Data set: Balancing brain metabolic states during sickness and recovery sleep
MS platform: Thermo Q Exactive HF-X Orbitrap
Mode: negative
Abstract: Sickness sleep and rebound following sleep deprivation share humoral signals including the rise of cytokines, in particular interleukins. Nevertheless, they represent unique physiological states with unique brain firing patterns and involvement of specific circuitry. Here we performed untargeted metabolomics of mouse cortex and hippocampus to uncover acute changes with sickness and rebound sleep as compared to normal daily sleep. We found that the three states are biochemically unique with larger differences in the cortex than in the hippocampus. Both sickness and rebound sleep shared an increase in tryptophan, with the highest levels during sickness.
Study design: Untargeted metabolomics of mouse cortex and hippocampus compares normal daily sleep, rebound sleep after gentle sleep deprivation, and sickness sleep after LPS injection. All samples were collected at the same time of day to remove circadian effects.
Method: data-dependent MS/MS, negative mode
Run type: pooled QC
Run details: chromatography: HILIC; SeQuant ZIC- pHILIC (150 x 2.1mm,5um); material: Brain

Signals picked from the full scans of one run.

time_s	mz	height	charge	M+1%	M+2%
1056	121.0294	4.5e6	-	-	-
1056	73.0294	2.0e6	-	-	-
1056	115.0399	1.0e6	-	-	-
1057	219.1753	2.6e6	-	-	-
1057	176.9606	1.4e6	-	-	-
1058	78.9590	3.1e6	-	-	-
1058	196.9385	2.6e6	-	-	-
1060	129.0920	2.6e6	-	-	-
1060	174.9383	7.1e5	-	-	-
1061	91.0220	5.2e6	-	-	-
1061	94.9902	2.6e6	-	-	-
1061	116.9284	3.8e6	-	-	-
1061	174.9370	7.5e5	-	-	-
1061	174.9751	7.4e5	-	-	-
1062	84.0090	1.6e6	-	-	-
1063	174.9521	9.5e5	-	-	-
1063	93.0012	7.9e5	-	-	-
1064	174.9381	7.7e5	-	-	-
1065	116.9284	3.8e6	-	-	-
1065	87.0450	3.2e6	-	-	-
1065	73.0294	1.9e6	-	-	-
1067	94.9806	4.2e6	-	-	-
1067	84.0090	1.7e6	-	-	-
1068	143.1076	3.2e6	-	-	-
1069	174.9526	1.0e6	-	-	-
1070	87.0450	3.3e6	-	-	-
1070	129.0920	2.4e6	-	-	-
1070	196.9385	2.4e6	-	-	-
1070	73.0294	2.2e6	-	-	-
1070	216.9251	7.6e5	-	-	-
1071	84.0090	1.5e6	-	-	-
1072	121.0294	4.3e6	-	-	-
1072	89.0243	1.3e6	-	-	-
1072	176.9606	1.3e6	-	-	-
1072	96.9695	1.2e6	-	-	-
1074	94.9805	4.7e6	-	-	-
1074	138.0195	4.2e6	-	-	-
1074	78.9590	3.1e6	-	-	-
1074	174.9610	8.3e5	-	-	-
1075	351.9239	5.6e5	-	-	-
1076	87.0450	3.5e6	-	-	-
1076	129.0920	2.7e6	-	-	-
1077	116.9284	4.0e6	-	-	-
1077	143.1076	3.2e6	-	-	-
1077	174.9367	5.8e5	-	-	-
1078	138.0195	4.3e6	-	-	-
1078	84.0090	1.8e6	-	-	-
1079	171.1390	1.4e6	-	-	-
1079	702.8493	9.2e5	-	-	-
1079	174.9741	6.5e5	-	-	-
1079	275.8818	6.5e5	-	-	-
1079	91.0220	5.1e6	-	-	-
1079	93.0345	4.3e6	-	-	-
1079	78.9590	2.9e6	-	-	-
1080	219.1753	2.6e6	-	-	-
1080	234.9357	1.3e6	-	-	-
1081	174.9521	8.6e5	-	-	-
1081	216.9251	7.9e5	-	-	-
1082	174.9365	5.0e5	-	-	-
1084	91.0220	5.1e6	-	-	-
1084	526.8845	4.9e6	-	-	-
1084	129.0920	2.5e6	-	-	-
1084	176.9606	1.4e6	-	-	-
1084	352.9246	5.2e5	-	-	-
1085	94.9928	5.2e5	-	-	-
1086	121.0293	4.3e6	-	-	-
1086	138.0195	4.1e6	-	-	-
1086	116.9284	4.0e6	-	-	-
1086	143.1076	3.2e6	-	-	-
1086	196.9385	2.1e6	-	-	-
1086	157.1232	4.1e6	-	-	-
1087	94.9805	4.7e6	-	-	-
1088	166.9936	1.1e6	-	-	-
1089	143.1076	3.3e6	-	-	-
1089	129.0920	2.6e6	-	-	-
1089	196.9385	2.0e6	-	-	-
1090	94.9805	4.4e6	-	-	-
1090	121.0294	4.1e6	-	-	-
1090	87.0450	3.7e6	-	-	-
1091	115.0763	5.1e6	-	-	-
1091	84.0090	1.8e6	-	-	-
1091	73.0294	2.0e6	-	-	-
1091	174.9529	1.0e6	-	-	-
1092	274.8819	5.6e6	-	-	-
1092	138.0196	4.3e6	-	-	-
1092	129.0920	2.5e6	-	-	-
1092	176.9607	1.4e6	-	-	-
1092	93.0012	9.7e5	-	-	-
1092	174.9524	9.1e5	-	-	-
1092	174.9751	7.8e5	-	-	-
1092	106.0410	5.4e5	-	-	-
1097	115.0763	5.0e6	-	-	-
1097	91.0220	5.1e6	-	-	-
1097	94.9805	4.7e6	-	-	-
1097	101.0607	4.5e6	-	-	-
1097	94.9908	2.3e6	-	-	-
1097	73.0294	2.1e6	-	-	-
1097	171.1391	1.3e6	-	-	-
1098	138.0195	4.2e6	-	-	-
1099	93.0345	4.2e6	-	-	-
1099	143.1076	3.3e6	-	-	-
1099	78.9590	3.0e6	-	-	-
1099	129.0920	2.5e6	-	-	-
1099	171.1390	1.6e6	-	-	-
1099	84.0090	1.5e6	-	-	-
1099	216.9251	8.9e5	-	-	-
1099	174.9376	7.6e5	-	-	-
1101	176.9606	1.3e6	-	-	-
1103	121.0294	4.3e6	-	-	-
1103	174.9522	9.3e5	-	-	-
1104	129.0920	2.4e6	-	-	-
1104	174.9750	7.2e5	-	-	-
1104	249.8846	4.6e5	-	-	-
1105	93.0344	4.1e6	-	-	-
1105	143.1076	3.3e6	-	-	-
1106	73.0294	2.1e6	-	-	-
1107	121.0293	4.2e6	-	-	-
1107	89.0243	1.2e6	-	-	-
1107	216.9251	9.5e5	-	-	-
1108	234.9357	1.5e6	-	-	-
1108	96.9695	9.7e5	-	-	-
1110	101.0606	4.5e6	-	-	-
1110	138.0195	4.2e6	-	-	-
1110	174.9377	7.3e5	-	-	-
1111	93.0012	7.8e5	-	-	-
1113	101.0606	4.5e6	-	-	-
1113	94.9805	4.3e6	-	-	-
1113	94.9903	2.6e6	-	-	-
1113	174.9522	8.9e5	-	-	-
1113	174.9750	7.3e5	-	-	-
1114	121.0293	4.4e6	-	-	-
1115	94.9805	4.5e6	-	-	-
1116	115.0763	5.1e6	-	-	-
1116	116.9284	3.7e6	-	-	-
1116	87.0450	3.4e6	-	-	-
1117	143.1076	3.3e6	-	-	-
1117	93.0012	8.2e5	-	-	-
1118	84.0090	1.7e6	-	-	-
1118	171.1390	1.4e6	-	-	-
1118	94.9928	7.3e5	-	-	-
1118	174.9623	4.7e5	-	-	-
1120	91.0220	5.0e6	-	-	-
1120	157.1232	4.4e6	-	-	-
1121	87.0450	3.4e6	-	-	-
1122	174.9754	6.8e5	-	-	-
1122	171.1389	1.4e6	-	-	-
1124	166.9938	1.1e6	1	4	-
1124	174.9382	6.9e5	-	-	-
1125	216.9251	1.0e6	-	-	-
1126	91.0220	4.9e6	-	-	-
1126	101.0606	4.6e6	-	-	-
1126	143.1076	3.2e6	-	-	-
1126	726.7930	6.8e5	-	-	-
1127	550.8427	4.7e5	-	-	-
1128	93.0344	4.1e6	-	-	-
1128	152.0352	4.8e5	-	-	-
1128	248.8868	4.8e5	-	-	-
1129	171.1390	1.4e6	-	-	-
1129	174.9740	4.9e5	-	-	-
1130	94.9901	2.3e6	-	-	-
1130	374.8784	1.4e6	-	-	-
1130	174.9528	8.2e5	-	-	-
1130	94.9929	7.5e5	-	-	-
1131	91.0220	5.5e6	-	-	-
1131	94.9805	4.2e6	-	-	-
1131	129.0919	2.6e6	-	-	-
1132	115.0763	5.1e6	-	-	-
1132	96.9695	1.1e6	-	-	-
1133	174.9753	7.2e5	-	-	-
1134	84.0090	1.6e6	-	-	-
1134	109.0406	7.1e5	-	-	-
1134	106.0410	5.6e5	-	-	-
1134	115.0763	5.2e6	-	-	-
1134	91.0220	5.2e6	-	-	-
1134	157.1232	4.2e6	-	-	-
1134	87.0450	3.6e6	-	-	-
1134	234.9357	1.6e6	-	-	-
1134	166.9935	1.5e6	-	-	-
1135	176.9607	1.1e6	-	-	-
1136	174.9521	8.9e5	-	-	-
1137	121.0294	4.3e6	-	-	-
1137	129.0920	2.7e6	-	-	-
1138	91.0220	5.3e6	-	-	-
1138	115.0764	5.1e6	-	-	-
1138	101.0607	4.6e6	-	-	-
1138	93.0345	4.3e6	-	-	-
1138	143.1076	3.4e6	-	-	-
1138	89.0244	1.1e6	-	-	-
1138	93.0012	9.7e5	-	-	-
1139	94.9909	1.7e6	-	-	-
1139	392.8768	6.9e5	-	-	-
1140	174.9374	5.0e5	-	-	-
1141	84.0090	1.5e6	-	-	-
1141	94.9929	9.1e5	-	-	-
1143	115.0764	5.1e6	-	-	-
1144	117.9285	5.8e5	-	-	-
1145	91.0220	5.2e6	-	-	-
1145	196.9385	2.2e6	-	-	-
1145	94.9929	1.1e6	-	-	-
1148	94.9806	5.1e6	-	-	-
